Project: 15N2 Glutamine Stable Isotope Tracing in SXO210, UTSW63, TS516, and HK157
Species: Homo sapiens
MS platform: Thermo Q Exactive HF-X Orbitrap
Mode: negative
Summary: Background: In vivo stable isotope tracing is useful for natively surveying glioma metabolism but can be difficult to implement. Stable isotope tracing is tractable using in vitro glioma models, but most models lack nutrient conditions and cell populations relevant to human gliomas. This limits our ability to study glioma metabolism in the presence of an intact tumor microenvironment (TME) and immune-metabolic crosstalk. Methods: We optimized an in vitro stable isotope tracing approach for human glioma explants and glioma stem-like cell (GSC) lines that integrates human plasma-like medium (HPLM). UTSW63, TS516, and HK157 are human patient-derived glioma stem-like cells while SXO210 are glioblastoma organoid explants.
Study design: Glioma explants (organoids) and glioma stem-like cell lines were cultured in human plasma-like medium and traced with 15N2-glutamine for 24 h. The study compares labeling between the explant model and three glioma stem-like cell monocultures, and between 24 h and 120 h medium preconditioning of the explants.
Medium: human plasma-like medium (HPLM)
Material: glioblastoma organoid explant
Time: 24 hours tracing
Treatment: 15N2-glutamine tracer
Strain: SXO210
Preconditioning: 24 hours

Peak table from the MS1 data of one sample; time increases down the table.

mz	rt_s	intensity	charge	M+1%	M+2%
121.005	834	3.6e5	-	-	-
77.040	834	2.4e5	-	-	-
90.971	834	1.1e5	-	-	-
280.957	834	7.8e4	-	-	-
124.004	834	7.5e4	-	-	-
242.176	834	6.8e4	-	-	-
164.462	834	6.3e4	-	-	-
352.997	834	6.3e4	-	-	-
99.926	834	5.4e4	-	-	-
191.020	836	2.1e5	-	-	-
102.064	836	1.3e5	-	-	-
156.005	836	1.2e5	-	-	-
330.922	836	1.0e5	-	-	-
121.039	836	9.5e4	-	-	-
490.840	836	5.0e4	-	-	-
127.040	836	4.7e4	-	-	-
298.931	836	4.3e4	-	-	-
150.002	837	5.0e4	-	-	-
154.960	838	3.3e5	-	-	-
408.899	838	1.3e5	-	-	-
171.139	838	8.3e4	-	-	-
165.044	838	8.0e4	-	-	-
196.904	838	8.0e4	-	-	-
389.891	838	5.1e4	-	-	-
281.248	838	4.6e4	-	-	-
225.242	839	2.0e5	-	-	-
119.059	839	1.2e5	-	-	-
160.949	839	8.5e4	-	-	-
326.188	839	7.2e4	-	-	-
438.900	839	6.0e4	-	-	-
240.871	839	4.9e4	-	-	-
261.017	839	4.5e4	-	-	-
293.176	839	4.0e4	-	-	-
217.003	840	2.4e5	-	-	-
165.002	840	1.9e5	-	-	-
120.035	840	1.3e5	-	-	-
323.037	840	7.4e4	-	-	-
224.165	840	5.7e4	-	-	-
434.928	840	5.2e4	-	-	-
185.154	840	4.0e4	-	-	-
